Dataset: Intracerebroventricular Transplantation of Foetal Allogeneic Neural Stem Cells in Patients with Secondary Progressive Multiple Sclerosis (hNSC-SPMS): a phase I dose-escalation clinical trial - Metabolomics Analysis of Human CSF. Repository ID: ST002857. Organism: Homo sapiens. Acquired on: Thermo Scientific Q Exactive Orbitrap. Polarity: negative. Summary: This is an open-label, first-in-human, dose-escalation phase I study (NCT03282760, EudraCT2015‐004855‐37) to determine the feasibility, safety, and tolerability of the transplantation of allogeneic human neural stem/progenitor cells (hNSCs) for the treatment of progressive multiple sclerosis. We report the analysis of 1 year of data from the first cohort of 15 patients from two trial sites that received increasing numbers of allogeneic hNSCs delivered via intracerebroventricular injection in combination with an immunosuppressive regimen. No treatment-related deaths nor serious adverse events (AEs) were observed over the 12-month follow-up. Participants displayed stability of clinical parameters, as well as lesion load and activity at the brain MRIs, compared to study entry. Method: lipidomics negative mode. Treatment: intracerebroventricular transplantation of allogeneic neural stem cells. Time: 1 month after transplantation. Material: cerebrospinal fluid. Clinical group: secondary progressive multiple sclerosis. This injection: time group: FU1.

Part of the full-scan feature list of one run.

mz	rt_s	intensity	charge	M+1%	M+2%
539.0926	182	9.6e4	-	-	-
274.9719	182	8.4e4	-	-	-
389.0587	182	8.1e4	-	-	-
771.1158	182	7.4e4	-	-	-
479.0722	182	7.0e4	-	-	-
232.9243	182	6.5e4	-	-	-
1148.2760	182	6.3e4	1	93	70
710.1652	182	6.2e4	-	-	-
681.1498	182	5.6e4	-	-	-
703.1444	182	5.3e4	1	53	-
317.0186	182	4.2e4	-	-	-
306.9612	182	3.9e4	-	-	-
226.1445	182	3.4e4	-	-	-
591.0685	182	3.3e4	-	-	-
161.0446	182	2.9e4	-	-	-
211.0635	182	2.6e4	-	-	-
733.1177	182	2.3e4	-	-	-
235.9790	182	2.2e4	-	-	-
589.0699	182	9.0e4	-	-	-
389.0951	182	6.3e4	-	-	-
414.9975	182	6.1e4	-	-	-
404.0933	182	5.8e4	-	-	-
1147.2777	182	5.2e4	-	-	-
164.8179	182	4.8e4	-	-	-
520.8364	182	4.5e4	-	-	-
397.3324	182	4.4e4	-	-	-
210.0661	182	4.1e4	-	-	-
1357.2727	182	4.0e4	-	-	-
884.1132	182	3.9e4	-	-	-
700.1496	182	3.6e4	-	-	-
541.0904	182	2.8e4	-	-	-
657.0676	182	2.6e4	-	-	-
615.1606	182	2.5e4	-	-	-
657.1419	183	9.5e4	1	54	46
453.0368	183	8.4e4	-	-	-
693.1235	183	5.0e4	-	-	-
152.0049	183	3.8e4	-	-	-
688.1141	183	3.6e4	-	-	-
522.3204	183	1.1e5	1	40	-
507.0483	183	1.1e5	-	-	-
805.1060	183	1.1e5	1	48	-
755.1327	183	9.5e4	1	62	48
585.1002	183	9.1e4	-	-	-
832.0837	183	7.8e4	1	60	36
582.1418	183	5.1e4	-	-	-
540.0938	183	4.8e4	-	-	-
642.1076	183	4.3e4	-	-	-
699.1488	183	4.1e4	-	-	-
505.1066	183	4.0e4	-	-	-
825.1140	183	3.7e4	-	-	-
149.1981	183	3.6e4	-	-	-
248.1406	183	3.2e4	-	-	-
1208.2509	183	3.2e4	-	-	-
207.0873	183	2.9e4	-	-	-
193.0351	183	2.7e4	-	-	-
179.0818	183	2.6e4	-	-	-
238.6721	183	2.5e4	-	-	-
822.1176	184	1.1e5	-	-	-
522.3260	184	8.6e4	-	-	-
1343.2046	184	7.2e4	1	103	-
519.8551	184	5.7e4	-	-	-
717.1047	184	4.8e4	-	-	-
563.1305	184	4.4e4	-	-	-
718.1063	184	3.8e4	-	-	-
753.1028	184	4.4e4	1	68	-
358.0138	184	4.1e4	-	-	-
241.1557	184	2.9e4	-	-	-
255.1351	184	2.7e4	-	-	-
653.1441	184	2.6e4	-	-	-
597.1200	185	8.9e4	-	-	-
831.0827	185	7.5e4	-	-	-
207.1134	185	3.9e4	-	-	-
600.0971	185	2.8e4	-	-	-
508.0484	185	2.7e4	-	-	-
438.8231	185	2.3e4	-	-	-
432.0323	185	2.1e4	-	-	-
898.1861	185	1.9e4	-	-	-
239.4450	186	3.3e4	-	-	-
411.3482	186	2.3e4	-	-	-
284.1620	186	2.2e4	-	-	-
498.0936	186	3.5e4	-	-	-
193.0978	187	2.9e4	-	-	-
715.1267	187	2.8e4	1	72	-
237.1243	187	1.7e4	-	-	-
687.1716	187	1.6e4	-	-	-
161.0447	187	1.9e4	-	-	-
234.1249	187	1.8e4	-	-	-
705.0975	187	1.3e4	-	-	-
194.1180	187	1.3e4	-	-	-
667.1420	188	1.1e5	1	57	-
367.3586	188	4.0e4	-	-	-
387.0614	188	3.1e4	-	-	-
922.1337	188	2.0e4	-	-	-
208.1086	188	1.8e4	-	-	-
219.1135	188	1.6e4	-	-	-
749.1393	188	5.2e4	1	67	41
721.1275	188	5.1e4	1	56	86
327.0942	188	3.5e4	-	-	-
670.1759	188	2.9e4	-	-	-
524.1126	188	2.3e4	-	-	-
220.1091	188	1.4e4	-	-	-
209.0929	188	1.3e4	-	-	-
625.1492	189	7.1e4	1	55	33
463.0605	189	3.0e4	-	-	-
834.1908	189	2.9e4	1	60	-
841.2236	189	1.7e4	-	-	-
688.1458	189	2.7e4	-	-	-
655.1605	189	2.7e4	-	-	-
817.2138	189	2.6e4	-	-	-
915.6004	189	2.4e4	-	-	-
239.4448	189	1.9e4	-	-	-
955.1231	189	1.4e4	-	-	-
238.6725	190	1.4e4	-	-	-
211.1335	190	1.3e4	-	-	-
337.3117	190	8.8e4	1	32	-
579.0705	190	7.7e4	-	-	-
580.0709	190	5.3e4	1	45	-
761.1508	190	4.3e4	1	76	54
656.1588	190	1.8e4	-	-	-
210.1244	190	1.8e4	-	-	-
798.1650	190	1.7e4	-	-	-
492.9957	190	1.4e4	-	-	-
954.1242	190	1.3e4	-	-	-
797.1270	191	9.0e4	1	70	81
824.1465	191	8.0e4	-	-	-
825.1465	191	7.6e4	1	75	31
669.1743	191	4.7e4	-	-	-
858.0946	191	2.6e4	-	-	-
316.0577	191	1.4e4	-	-	-
205.1592	191	1.1e4	-	-	-
425.3639	191	3.5e4	-	-	-
156.9801	191	1.4e4	-	-	-
460.0802	192	1.6e4	-	-	-
284.1701	192	1.5e4	-	-	-
819.5956	192	1.2e4	-	-	-
789.1460	192	5.2e4	-	-	-
171.0192	192	1.2e4	-	-	-
156.0656	192	1.1e4	-	-	-
521.1012	193	5.6e4	-	-	-
791.1433	193	3.8e4	1	61	-
206.0931	193	1.5e4	-	-	-
150.0550	193	1.5e4	-	-	-
147.0554	193	1.2e4	-	-	-
790.1449	193	4.6e4	-	-	-
860.0915	193	2.1e4	-	-	-
439.3794	193	2.0e4	-	-	-
241.1559	193	1.7e4	-	-	-
669.1426	193	1.4e4	-	-	-
189.1025	193	1.4e4	-	-	-
715.0527	193	1.3e4	-	-	-
265.1560	193	1.3e4	-	-	-
152.0819	193	1.2e4	-	-	-
655.0899	194	4.8e4	1	44	-
959.1515	194	1.9e4	-	-	-
898.1525	194	1.9e4	-	-	-
235.1451	194	1.5e4	-	-	-
782.1152	194	4.1e4	1	69	-
857.0949	194	3.6e4	-	-	-
325.3114	194	2.2e4	-	-	-
202.0981	194	1.4e4	-	-	-
825.1138	194	1.1e4	-	-	-
779.1168	195	8.7e4	1	63	-
895.2065	195	3.8e4	1	77	38
867.1878	195	2.2e4	1	78	77
714.0541	195	1.9e4	-	-	-
877.2160	195	1.7e4	-	-	-
270.1464	195	1.6e4	-	-	-
879.2152	195	1.5e4	-	-	-
244.1555	195	1.5e4	-	-	-
929.1338	195	1.4e4	-	-	-
192.1024	195	1.1e4	-	-	-
894.2061	195	4.1e4	-	-	-
827.1744	195	2.8e4	1	76	-
930.1349	195	2.2e4	1	84	-
876.1461	195	1.8e4	-	-	-
878.2166	195	1.6e4	-	-	-
175.0870	195	1.5e4	-	-	-
205.0978	195	1.4e4	-	-	-
231.1432	195	1.3e4	-	-	-
245.1508	195	1.2e4	-	-	-
173.0712	195	1.0e4	-	-	-
956.1550	195	4.8e4	1	75	70
807.1021	195	2.0e4	-	-	-
535.4064	195	1.6e4	-	-	-
875.1454	196	1.4e4	-	-	-
960.1503	196	1.2e4	-	-	-
449.0622	196	1.2e4	-	-	-
335.9751	196	1.2e4	-	-	-
156.9801	196	1.2e4	-	-	-
781.1152	197	6.5e4	-	-	-
299.0065	197	5.7e4	-	-	-
380.0055	197	1.4e4	-	-	-
378.9842	197	2.1e4	-	-	-
190.9855	197	1.2e4	-	-	-
261.1458	198	1.9e4	-	-	-
330.0235	198	1.7e4	-	-	-
535.4114	198	1.6e4	-	-	-
251.1402	198	1.3e4	-	-	-
246.1249	198	1.2e4	-	-	-
203.0591	198	1.1e4	-	-	-
141.0522	198	9.9e3	-	-	-
339.3270	198	6.6e4	1	28	-
731.1770	198	4.7e4	1	57	-
361.0121	198	3.1e4	-	-	-
285.0266	198	2.0e4	-	-	-
316.9791	198	1.8e4	-	-	-
211.9189	198	1.5e4	-	-	-
196.1086	198	1.2e4	-	-	-
317.0042	198	1.2e4	-	-	-
189.1027	198	1.0e4	-	-	-
729.1789	199	7.4e4	-	-	-
360.0173	199	3.8e4	-	-	-
453.3952	199	1.8e4	-	-	-
583.1029	199	1.3e4	-	-	-
160.0970	199	1.2e4	-	-	-
533.3525	199	4.2e4	-	-	-
393.9630	199	2.3e4	-	-	-
767.2062	199	2.1e4	1	63	-
254.9486	199	2.0e4	-	-	-
331.0193	199	1.9e4	-	-	-
227.1400	199	1.5e4	-	-	-
213.1241	199	1.5e4	-	-	-
166.0978	199	1.4e4	-	-	-
346.0371	199	1.2e4	-	-	-
501.0267	199	1.2e4	-	-	-
164.0709	199	1.2e4	-	-	-
202.1444	199	1.0e4	-	-	-
199.0583	199	1.0e4	-	-	-
425.0406	200	2.4e4	-	-	-
400.9987	200	2.2e4	-	-	-
177.9675	200	2.0e4	-	-	-
381.0103	200	1.8e4	-	-	-
262.1562	200	1.6e4	-	-	-
346.0013	200	1.3e4	-	-	-
205.1593	200	9.3e3	-	-	-
283.0289	200	1.1e5	1	18	-
329.0219	200	5.3e4	-	-	-
377.9855	200	3.4e4	-	-	-
761.5844	200	2.7e4	-	-	-
563.1302	200	2.2e4	-	-	-
303.0236	200	1.4e4	-	-	-
351.0165	200	1.3e4	-	-	-
647.1297	200	9.3e3	-	-	-
441.0179	201	2.6e4	-	-	-
365.0321	201	2.5e4	-	-	-
346.0122	201	1.8e4	-	-	-
317.9770	201	1.7e4	-	-	-
899.1857	201	1.3e4	-	-	-
143.9904	201	1.2e4	-	-	-
345.0344	201	4.8e4	-	-	-
376.9879	201	3.4e4	-	-	-
243.9532	201	1.7e4	-	-	-
790.5621	201	1.4e4	-	-	-
171.0142	201	1.4e4	-	-	-
315.0064	201	1.3e4	-	-	-
222.9768	202	3.7e4	-	-	-
353.3431	202	3.4e4	-	-	-
318.9946	202	2.8e4	-	-	-
279.1718	202	1.8e4	-	-	-
267.1717	202	1.7e4	-	-	-
198.1243	202	1.5e4	-	-	-
209.0929	202	1.4e4	-	-	-
241.1194	202	1.3e4	-	-	-
287.0113	202	1.3e4	-	-	-
143.0815	202	1.1e4	-	-	-
271.2284	202	1.1e4	-	-	-
563.4685	202	1.0e4	-	-	-
280.1669	202	9.0e3	-	-	-
344.0389	202	5.4e4	-	-	-
189.0068	202	3.0e4	-	-	-
897.1902	202	2.5e4	-	-	-
898.1882	202	2.3e4	-	-	-
840.5769	202	1.9e4	-	-	-
816.5771	202	1.9e4	-	-	-
154.0976	202	1.5e4	-	-	-
467.4110	202	1.2e4	-	-	-
220.0138	202	8.5e3	-	-	-
833.1907	202	4.8e4	1	73	56
869.1672	202	2.7e4	1	67	81
896.1907	202	2.4e4	-	-	-
815.1805	202	2.2e4	1	74	54
394.9817	202	2.0e4	-	-	-
229.9295	202	1.7e4	-	-	-
272.1507	202	1.3e4	-	-	-
232.1091	202	8.3e3	-	-	-
194.9813	203	3.5e4	-	-	-
250.1562	203	1.6e4	-	-	-
386.9834	203	1.0e4	-	-	-
270.2159	203	9.8e3	-	-	-
233.1295	203	9.0e3	-	-	-
188.9712	203	1.8e4	-	-	-
125.0708	203	1.5e4	-	-	-
265.1560	203	1.2e4	-	-	-
259.1217	203	8.8e3	-	-	-
172.9934	204	2.2e4	-	-	-
284.9908	204	2.0e4	-	-	-
341.2083	204	1.3e4	-	-	-
214.1084	204	1.1e4	-	-	-
132.0556	204	1.1e4	-	-	-
185.0300	204	1.0e4	-	-	-
131.0603	204	8.8e3	-	-	-
250.1200	204	7.8e3	-	-	-
344.9994	204	5.5e4	-	-	-
269.0134	204	3.6e4	-	-	-
337.2366	204	2.1e4	-	-	-
364.9886	204	1.4e4	-	-	-
427.0027	204	1.1e4	-	-	-
185.0814	204	1.0e4	-	-	-
215.0927	204	9.4e3	-	-	-
286.2029	204	1.2e4	-	-	-
171.0768	204	1.1e4	-	-	-
199.0584	204	1.0e4	-	-	-
411.0249	204	8.6e3	-	-	-
191.9834	205	3.2e4	-	-	-
159.0141	205	2.6e4	-	-	-
271.9409	205	2.3e4	-	-	-
520.3937	205	1.8e4	-	-	-
146.0813	205	1.3e4	-	-	-
182.1180	205	1.0e4	-	-	-
317.0042	205	9.9e3	-	-	-
205.1594	205	9.5e3	-	-	-
148.0507	205	8.7e3	-	-	-
346.9969	205	8.2e3	-	-	-
474.3882	205	6.9e4	-	-	-
367.3585	205	6.3e4	1	23	-
201.0614	205	5.2e4	-	-	-
238.9898	205	4.9e4	-	-	-
237.0288	205	2.9e4	-	-	-
203.0592	205	1.2e4	-	-	-
223.1200	205	1.1e4	-	-	-
395.0692	205	9.9e3	-	-	-
327.1930	205	9.1e3	-	-	-
212.9476	205	8.9e3	-	-	-
237.9503	205	8.4e3	-	-	-
233.1547	205	7.9e3	-	-	-
237.9922	206	3.8e4	-	-	-
392.9657	206	1.8e4	-	-	-
330.9838	206	1.4e4	-	-	-
286.0027	206	1.2e4	-	-	-
347.9741	206	1.2e4	-	-	-
304.9794	206	1.2e4	-	-	-
245.1509	206	1.1e4	-	-	-
205.1090	206	9.9e3	-	-	-
195.0177	206	9.9e3	-	-	-
159.1018	206	9.1e3	-	-	-
180.1135	206	8.8e3	-	-	-
818.5930	206	6.7e4	1	51	17
534.3549	206	1.7e4	-	-	-
223.1085	206	1.7e4	-	-	-
321.0506	206	1.3e4	-	-	-
238.1449	206	9.6e3	-	-	-
254.9976	206	9.1e3	-	-	-
173.0713	206	8.9e3	-	-	-
177.0663	206	8.6e3	-	-	-
535.4081	207	2.3e4	-	-	-
281.1875	207	1.0e4	-	-	-
183.1021	207	1.2e4	-	-	-
221.0489	207	9.8e3	-	-	-
335.9749	207	9.3e3	-	-	-
509.3621	208	3.7e4	-	-	-
381.3742	208	2.7e4	-	-	-
171.1131	208	3.1e4	-	-	-
365.2673	208	2.0e4	-	-	-
189.9838	208	2.0e4	-	-	-
237.1243	208	1.6e4	-	-	-
253.1558	208	1.5e4	-	-	-
202.1080	208	1.3e4	-	-	-
475.3834	208	1.1e4	-	-	-
162.9646	208	1.1e4	-	-	-
173.0813	208	9.7e3	-	-	-
179.0932	208	8.3e3	-	-	-
551.0329	208	1.0e4	-	-	-
438.8216	208	7.8e3	-	-	-
519.3912	209	4.5e4	-	-	-
511.3591	209	1.6e4	-	-	-
229.1443	209	1.2e4	-	-	-
195.0771	209	1.1e4	-	-	-
243.1352	209	1.0e4	-	-	-
205.0005	209	9.0e3	-	-	-
188.0046	209	9.0e3	-	-	-
204.1237	209	7.7e3	-	-	-
288.1820	209	2.1e4	-	-	-
184.0096	209	1.2e4	-	-	-
200.1287	209	1.2e4	-	-	-
611.1339	209	1.1e4	-	-	-
182.1180	210	9.0e3	-	-	-
386.9835	210	8.7e3	-	-	-
232.9979	210	8.0e3	-	-	-
593.3737	210	3.9e4	1	53	-
510.3645	210	1.4e4	-	-	-
341.2083	210	1.2e4	-	-	-
189.1027	210	1.1e4	-	-	-
169.0862	210	1.0e4	-	-	-
240.1608	210	9.7e3	-	-	-
167.1181	210	8.8e3	-	-	-
299.2595	210	8.8e3	-	-	-
567.2970	210	7.6e3	-	-	-
231.1348	211	2.4e4	-	-	-
222.6794	211	1.7e4	-	-	-
395.3897	211	1.7e4	-	-	-
